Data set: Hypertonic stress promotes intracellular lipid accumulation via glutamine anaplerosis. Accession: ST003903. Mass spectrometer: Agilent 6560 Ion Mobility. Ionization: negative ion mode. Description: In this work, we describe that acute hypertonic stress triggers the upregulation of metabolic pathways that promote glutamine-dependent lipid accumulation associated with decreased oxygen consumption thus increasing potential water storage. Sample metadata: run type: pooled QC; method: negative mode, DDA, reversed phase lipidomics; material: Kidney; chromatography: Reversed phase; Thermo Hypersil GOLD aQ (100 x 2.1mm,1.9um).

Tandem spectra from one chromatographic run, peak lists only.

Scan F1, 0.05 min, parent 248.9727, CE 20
118.0237=0.03
119.0609=0.03
139.8307=0.02
158.0371=0.02
162.0177=0.17
166.0197=0.38
172.9265=0.02
205.8017=0.03
228.9894=0.32
248.9724=1.00

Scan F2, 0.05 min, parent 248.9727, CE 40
138.9113=0.04
178.9925=1.00

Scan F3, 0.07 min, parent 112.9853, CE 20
111.1029=1.00

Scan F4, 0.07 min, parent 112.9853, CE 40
112.4151=0.50
112.6951=1.00

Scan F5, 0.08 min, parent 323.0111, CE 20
118.9894=0.44
163.9883=0.59
166.1993=0.08
178.9920=0.94
191.0099=0.07
200.1059=0.06
261.9349=0.47
262.9951=0.58
263.0370=0.67
274.9934=1.00
275.0840=0.08
278.1718=0.06
305.2827=0.07
308.0973=0.05

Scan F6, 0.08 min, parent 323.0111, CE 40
107.0869=0.35
124.1603=0.32
148.9580=0.30
189.9303=0.20
190.8129=0.11
193.1841=0.14
209.2575=0.07
229.2314=0.09
234.8504=0.09
241.2230=0.13
251.0729=1.00
301.1736=0.11
305.3148=0.07
319.8324=0.07

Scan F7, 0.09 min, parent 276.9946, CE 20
109.8911=0.08
133.0036=1.00
153.0146=0.94
176.9955=0.95
186.0074=0.09
206.8804=0.07
216.9872=0.55
228.7842=0.06
237.0108=0.78
237.7363=0.06
244.0157=0.11
254.9110=0.12
268.9585=0.66
270.7648=0.11

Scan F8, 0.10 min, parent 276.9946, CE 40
112.9206=1.00
129.8842=0.16
134.8399=0.21
140.0282=0.19
146.9070=0.16
174.1264=0.14
182.8300=0.24
192.8257=0.18
206.0925=0.16
228.1483=0.19
249.8957=0.25
263.8924=0.13
264.2370=0.21
272.7307=0.49

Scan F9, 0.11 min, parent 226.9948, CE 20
113.0130=0.08
116.9960=1.00
117.0287=0.15
118.8661=0.07
141.1575=0.05
151.8531=0.05
154.0934=0.19
155.8029=0.05
161.0760=0.05
164.2155=0.44
178.9920=0.69
186.9142=0.12
194.8975=0.07
204.2187=0.09

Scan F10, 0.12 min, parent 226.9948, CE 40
122.1401=0.07
125.0576=1.00
125.1023=0.04
126.9099=0.06
131.0478=0.06
133.9973=0.07
156.9245=0.07
186.1728=0.32
190.8850=0.04
192.2082=0.08
205.9613=0.04
206.0562=0.05
215.7500=0.05
220.8504=0.04

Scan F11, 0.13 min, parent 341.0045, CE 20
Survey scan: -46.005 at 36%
117.0437=0.09
129.1285=0.20
145.9521=0.07
151.1141=1.00
194.1460=0.08
245.2296=0.11
252.2812=0.16
260.9901=0.13
279.2698=0.41
284.2794=0.11
290.8022=0.09
295.2306=0.47
320.9815=0.43
324.3123=0.08

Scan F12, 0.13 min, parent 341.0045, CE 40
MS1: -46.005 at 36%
137.0003=0.18
164.0905=0.20
166.9979=1.00
167.0206=0.28
173.1734=0.18
185.8942=0.23
213.1937=0.28
229.9006=0.21
245.9924=0.27
246.1561=0.22
267.1385=0.37
280.0189=0.25
316.3661=0.23
329.2900=0.28

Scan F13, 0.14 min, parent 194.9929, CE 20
109.0820=0.48
110.1193=0.38
133.0734=0.33
137.9378=0.71
139.1697=0.45
164.1037=0.38
167.0510=0.38
179.1443=0.81
181.1321=0.38
184.2127=0.38
184.7908=1.00
190.9570=0.57
192.8981=0.95
193.2411=0.33

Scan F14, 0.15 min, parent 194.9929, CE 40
110.8685=0.52
110.9867=1.00
122.0805=0.58
127.9028=0.58
130.8329=0.58
133.0894=0.35
139.9294=0.75
146.1202=0.41
153.9769=0.52
155.0487=0.41
163.8616=0.31
177.1508=0.93
180.0935=0.52
186.0786=0.35

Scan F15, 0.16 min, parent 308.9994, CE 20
119.1432=0.69
150.9077=0.13
200.9962=0.57
204.1243=0.06
208.0723=0.15
216.9909=1.00
220.9796=0.15
224.2737=0.08
247.0622=0.06
249.0391=0.09
278.1371=0.10
283.0757=0.08
302.0552=0.11
304.9747=0.06

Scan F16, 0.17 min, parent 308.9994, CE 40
117.0178=0.73
131.9208=0.11
138.9155=0.16
138.9318=0.13
175.1463=0.15
190.9905=1.00
193.0623=0.14
242.8128=0.13
252.8061=0.23
256.2617=0.21
264.2755=0.37
269.0797=0.10
270.0501=0.10
296.7673=0.36

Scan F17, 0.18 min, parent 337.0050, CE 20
101.9666=0.12
132.9890=1.00
137.8952=0.07
196.9609=0.12
198.9967=0.32
208.7951=0.08
209.0162=0.07
212.0429=0.07
233.1982=0.15
268.2882=0.11
268.9814=0.71
270.8163=0.13
324.0931=0.08
330.8564=0.08

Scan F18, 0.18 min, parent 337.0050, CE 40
111.9480=0.42
116.9954=0.46
128.9955=1.00
129.9674=0.05
160.9349=0.05
168.9873=0.53
171.1435=0.07
235.0582=0.05
238.9924=0.09
241.1048=0.05
241.1525=0.05
245.0827=0.07
246.2433=0.05
252.7729=0.13

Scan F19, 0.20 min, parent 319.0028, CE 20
124.0407=0.15
132.9330=0.07
149.0556=0.11
158.0327=0.07
185.2211=0.07
210.8548=0.07
214.9890=1.00
226.0003=0.09
238.9915=0.64
260.7784=0.07
261.3177=0.14
278.8565=0.09
297.8343=0.14
304.2344=0.07

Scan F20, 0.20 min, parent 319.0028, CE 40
138.9687=0.07
143.0018=0.14
155.0141=0.09
157.8099=0.08
160.0012=0.12
177.0795=0.08
199.7814=0.07
202.9636=0.07
230.1113=0.08
250.3118=0.25
254.7168=0.08
261.1370=1.00
273.0922=0.08
300.3235=0.13

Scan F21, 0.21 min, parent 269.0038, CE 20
133.0814=0.04
140.9925=0.09
141.8646=0.05
141.9809=0.06
154.9535=0.05
171.1298=0.05
182.9883=0.51
206.9154=0.05
211.1781=0.04
228.8158=0.06
228.9904=1.00
229.0577=0.06
236.8259=0.06
252.8061=0.08

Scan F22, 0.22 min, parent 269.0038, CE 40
105.8993=0.06
108.0543=0.35
120.1527=0.08
123.9290=0.08
128.9913=1.00
156.0981=0.09
167.8708=0.07
195.0140=0.09
209.7658=0.07
213.1784=0.08
214.0012=0.09
219.1805=0.66
222.8698=0.08
244.7834=0.06

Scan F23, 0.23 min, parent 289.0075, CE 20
109.9003=0.07
110.9051=0.15
135.0088=0.27
145.0923=0.09
145.8555=0.08
147.8187=0.08
165.9395=0.07
166.9756=0.07
180.9883=1.00
191.9960=0.57
200.0128=0.16
208.8754=0.08
228.9853=0.86
273.3396=0.07

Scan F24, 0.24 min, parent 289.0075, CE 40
131.1010=0.18
131.8370=0.17
165.9036=0.14
172.0720=0.29
198.0144=1.00
206.7704=0.14
231.8762=0.11
242.2496=0.57
244.1272=0.22
247.1936=0.10
250.0442=0.12
253.9350=0.10
269.0570=0.23
279.9897=0.14

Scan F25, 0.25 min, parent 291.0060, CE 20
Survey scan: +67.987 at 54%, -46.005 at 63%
108.9873=1.00
109.9625=0.06
113.1205=0.06
181.1415=0.07
195.2131=0.05
197.8206=0.05
201.9050=0.13
208.9659=0.05
210.8547=0.05
220.1638=0.05
227.9383=0.07
230.9899=0.49
257.7118=0.19
289.3160=0.05

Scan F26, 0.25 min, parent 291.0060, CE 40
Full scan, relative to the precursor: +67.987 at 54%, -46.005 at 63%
104.9533=0.09
104.9958=0.63
118.0955=0.06
134.1665=0.09
145.0421=0.06
188.0233=0.06
200.9527=0.10
202.9940=1.00
215.2189=0.13
233.8287=0.07
239.7885=0.07
242.0540=0.14
246.1942=0.05
271.0116=0.46

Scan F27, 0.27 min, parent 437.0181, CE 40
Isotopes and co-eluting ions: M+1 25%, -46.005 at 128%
112.9849=0.53
175.0012=1.00
202.9896=0.45
209.0164=0.58
216.9875=0.47
222.9961=0.56
228.9962=0.37
252.9872=0.62
262.9791=0.42
269.9947=0.78
275.0045=0.88
290.9753=0.29
291.0039=0.38
420.1607=0.15

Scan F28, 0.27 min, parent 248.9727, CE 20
119.0798=0.01
120.0912=0.03
129.9278=0.07
248.9690=1.00

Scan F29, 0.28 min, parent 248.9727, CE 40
131.4845=0.51
173.4847=0.71
203.4443=1.00
210.4461=0.60
222.5639=0.60

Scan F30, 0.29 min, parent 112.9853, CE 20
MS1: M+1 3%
100.2591=1.00
111.0902=0.59

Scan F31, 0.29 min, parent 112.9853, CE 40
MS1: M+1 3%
103.2152=0.42
104.4669=0.59
106.0066=1.00

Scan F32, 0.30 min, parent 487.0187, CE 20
112.9818=0.77
136.9988=0.33
151.0026=0.40
151.1598=0.14
192.9852=0.29
251.0195=1.00
270.9840=0.99
302.9806=0.39
309.0013=0.43
321.0026=0.42
328.9810=0.34
342.9953=0.40
344.9802=0.17
406.9748=0.19

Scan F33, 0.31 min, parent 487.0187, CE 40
113.0617=0.86
152.9525=0.69
173.0187=0.84
214.0350=0.37
228.9923=0.39
231.9982=1.00
254.0680=0.14
258.9812=0.24
265.2440=0.18
272.9892=0.34
287.9614=0.62
291.2174=0.11
341.1918=0.58
373.4202=0.10

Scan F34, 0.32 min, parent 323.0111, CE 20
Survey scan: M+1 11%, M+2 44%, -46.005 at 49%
111.9106=0.07
129.0179=0.60
193.2363=0.07
216.9887=0.72
222.9978=1.00
223.0298=0.10
223.0569=0.06
224.8847=0.69
246.8002=0.09
257.3035=0.07
258.9657=0.47
264.1014=0.12
282.2398=0.06
313.6757=0.06

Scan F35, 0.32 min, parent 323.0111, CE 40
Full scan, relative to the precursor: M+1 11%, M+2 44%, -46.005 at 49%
118.9655=0.18
145.0798=0.04
161.8005=0.05
181.9894=0.06
198.9835=0.93
203.2314=1.00
215.0555=0.04
220.9486=0.05
231.7703=0.10
257.0805=0.05
265.2892=0.11
267.7071=0.12
276.2894=0.09
280.8106=0.04

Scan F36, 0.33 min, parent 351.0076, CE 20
106.8907=0.62
138.9877=0.11
178.9909=0.69
194.9886=1.00
195.0328=0.10
198.9923=0.50
202.9933=0.62
216.9874=0.75
226.9993=0.74
237.0741=0.49
244.9819=0.41
247.8387=0.17
290.9865=0.51
310.9920=0.34

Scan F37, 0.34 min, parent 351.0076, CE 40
116.9980=1.00
129.0665=0.24
140.8481=0.13
166.9353=0.26
166.9981=0.15
172.9999=0.87
190.8802=0.14
206.9104=0.14
265.9185=0.16
278.0965=0.27
301.2883=0.12
301.9306=0.12
326.6895=0.12
332.7056=0.12

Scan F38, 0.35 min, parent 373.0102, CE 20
136.0152=0.81
147.9118=0.10
154.9911=0.22
170.9852=0.36
178.9916=0.51
196.0834=0.40
217.8074=0.08
228.9806=0.48
236.9801=0.18
248.9962=1.00
250.0229=0.21
284.9791=0.42
308.7812=0.08
353.0039=0.41

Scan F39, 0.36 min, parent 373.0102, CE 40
112.9059=0.13
139.8307=0.10
142.1811=0.18
170.8387=0.12
189.2362=0.13
198.2218=0.07
213.9456=0.06
217.9152=0.08
218.2482=0.07
221.0000=0.40
224.9979=0.75
236.9972=1.00
274.0674=0.94
274.1506=0.08

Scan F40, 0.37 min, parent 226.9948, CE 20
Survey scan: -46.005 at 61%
109.9990=0.04
125.9756=0.03
135.9889=0.03
138.1298=0.04
142.9062=0.04
154.8669=0.04
159.0702=0.04
168.0068=1.00
168.0556=0.12
186.9951=0.59
191.1156=0.05
205.1538=0.04
218.9686=0.04
220.9848=0.05

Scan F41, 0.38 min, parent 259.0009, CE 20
100.0295=0.22
101.0020=0.20
101.0229=0.25
128.0286=0.30
141.1618=0.20
148.8562=0.24
165.0405=0.21
180.1695=0.24
197.0204=0.51
198.8635=0.20
207.2510=0.38
219.1384=1.00
238.0581=0.49
250.7668=0.27

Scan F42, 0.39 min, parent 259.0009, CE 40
106.0424=0.07
114.1431=0.21
118.9932=1.00
120.8925=0.31
132.9050=0.09
133.8486=0.57
169.0215=0.08
169.1209=0.10
193.8118=0.14
194.2234=0.16
228.8107=0.07
231.2942=0.09
238.0366=0.17
245.1371=0.08

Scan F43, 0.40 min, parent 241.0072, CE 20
105.0459=0.08
109.0203=0.07
116.9933=1.00
124.8775=0.06
130.9085=0.11
130.9403=0.08
143.9729=0.09
168.0240=0.06
174.9164=0.10
175.0267=0.13
205.0690=0.06
205.9314=0.08
220.1732=0.10
221.2332=0.07

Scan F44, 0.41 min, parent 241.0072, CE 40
113.8684=0.22
120.0073=0.23
157.0683=0.18
183.0745=0.12
183.9605=0.12
186.9784=1.00
205.1972=0.20
205.2434=0.20
210.1615=0.13
213.0363=0.16
213.9660=0.40
214.9945=0.14
223.2075=0.14
233.0583=0.35

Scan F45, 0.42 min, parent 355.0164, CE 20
117.0512=0.11
125.0176=0.62
164.9964=0.27
166.0290=0.16
173.0271=1.00
176.9547=0.07
210.9962=0.19
220.1741=0.06
244.0062=0.07
293.1310=0.11
313.7003=0.18
319.0618=0.08
334.9682=0.24
337.2000=0.47

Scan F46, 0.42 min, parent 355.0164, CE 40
116.9956=1.00
117.0180=0.10
120.0454=0.07
120.8314=0.07
131.0836=0.07
159.0050=0.52
183.0746=0.07
185.9031=0.11
215.0353=0.11
235.8371=0.08
274.0298=0.09
323.7615=0.07
352.2304=0.07
352.7398=0.07

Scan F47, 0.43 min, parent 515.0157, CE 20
123.0501=0.53
179.0094=0.61
251.0201=0.72
278.9907=0.53
281.0070=0.48
297.1358=0.33
321.9832=1.00
322.0893=0.41
374.9987=0.49
456.9722=0.82
470.9930=0.74
474.9923=0.70
495.0427=0.46
515.0129=0.42

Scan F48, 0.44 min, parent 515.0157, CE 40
194.7928=0.75
234.9858=0.61
255.0036=0.78
257.0005=0.70
267.0218=0.68
271.0002=0.39
278.9851=1.00
287.0025=0.27
291.0045=0.69
294.9839=0.95
306.9823=0.82
340.9791=0.99
383.0019=0.30
415.0310=0.44

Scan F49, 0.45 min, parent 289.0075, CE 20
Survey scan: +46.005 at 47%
114.9993=0.61
115.8924=0.17
116.9962=0.69
130.0348=0.07
136.9979=0.69
170.0445=0.07
178.9923=0.45
181.8945=0.31
205.0012=1.00
220.8228=0.13
225.1231=0.07
228.9841=0.35
260.7898=0.33
282.8827=0.09

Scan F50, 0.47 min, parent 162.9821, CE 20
105.8635=0.29
109.0511=0.57
111.9314=0.29
123.8888=1.00
127.0001=0.29
140.9223=0.29
143.0101=0.47
144.9291=0.47
146.8734=0.35
150.1911=0.35
152.1103=0.30
153.8605=0.48
155.8629=0.31
158.0590=0.29

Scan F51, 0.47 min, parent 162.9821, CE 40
106.0245=0.66
107.0041=0.55
112.1277=0.55
117.9368=1.00
133.8727=0.89
135.9550=0.55
137.9337=0.67
139.0343=0.89
142.8480=0.55
152.0974=0.56
154.9015=0.78

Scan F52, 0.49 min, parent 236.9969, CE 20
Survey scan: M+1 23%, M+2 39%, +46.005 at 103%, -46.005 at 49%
106.0888=0.02
112.9502=0.12
113.0798=0.03
126.0497=0.04
154.8410=0.03
161.1114=0.03
166.9902=1.00
188.1521=0.03
189.9399=0.05
207.0004=0.04
216.9943=0.84
217.0385=0.03
218.0127=0.03
227.0154=0.02

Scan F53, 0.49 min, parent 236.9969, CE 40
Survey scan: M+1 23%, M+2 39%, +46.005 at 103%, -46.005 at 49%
108.0207=0.18
108.9150=0.13
113.0500=0.26
114.1245=0.28
118.0901=0.12
149.0556=0.42
157.9308=0.16
166.9892=1.00
185.0083=0.28
191.8372=0.22
200.1206=0.30
201.1104=0.18
216.2438=0.13
218.0076=0.19

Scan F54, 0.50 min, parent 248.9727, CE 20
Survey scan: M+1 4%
104.0257=0.02
122.8731=0.05
168.9250=0.02
200.0075=0.03
211.9939=0.56
228.9922=0.62
229.0735=0.10
242.9320=0.04
248.9694=1.00

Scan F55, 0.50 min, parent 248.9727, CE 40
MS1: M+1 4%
101.2082=0.03
116.9928=1.00
163.7744=0.14
166.0335=0.20
177.5796=0.12
193.7441=0.10
205.0492=0.04
241.5036=0.11

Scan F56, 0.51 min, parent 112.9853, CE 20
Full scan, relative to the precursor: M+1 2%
101.7334=1.00
103.0387=0.53
104.8395=0.67
106.7063=0.42

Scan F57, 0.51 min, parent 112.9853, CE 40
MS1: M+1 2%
107.6813=1.00
109.0457=0.59

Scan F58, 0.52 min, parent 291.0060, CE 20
125.1535=0.06
157.9060=0.06
166.9947=1.00
167.0870=0.12
170.9252=0.14
173.0591=0.08
176.0134=0.86
183.0411=0.74
185.1644=0.06
191.9432=0.06
202.9951=0.29
211.1680=0.06
212.7776=0.14
232.8354=0.11

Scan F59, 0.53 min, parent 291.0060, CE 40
100.9077=0.13
109.0063=1.00
124.1404=0.13
133.1416=0.22
166.9891=0.49
168.0829=0.13
188.2236=0.10
195.9863=0.17
212.9450=0.13
230.2854=0.15
235.9546=0.20
244.9684=0.12
245.9488=0.18
280.1178=0.23

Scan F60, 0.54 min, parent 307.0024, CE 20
108.0243=0.20
121.0279=0.75
121.0494=0.08
129.9278=0.08
134.0055=0.08
136.9026=0.14
152.9979=0.74
154.9884=0.37
171.0061=1.00
203.0280=0.11
211.2143=0.34
266.9965=0.07
279.0307=0.06
305.2423=0.06
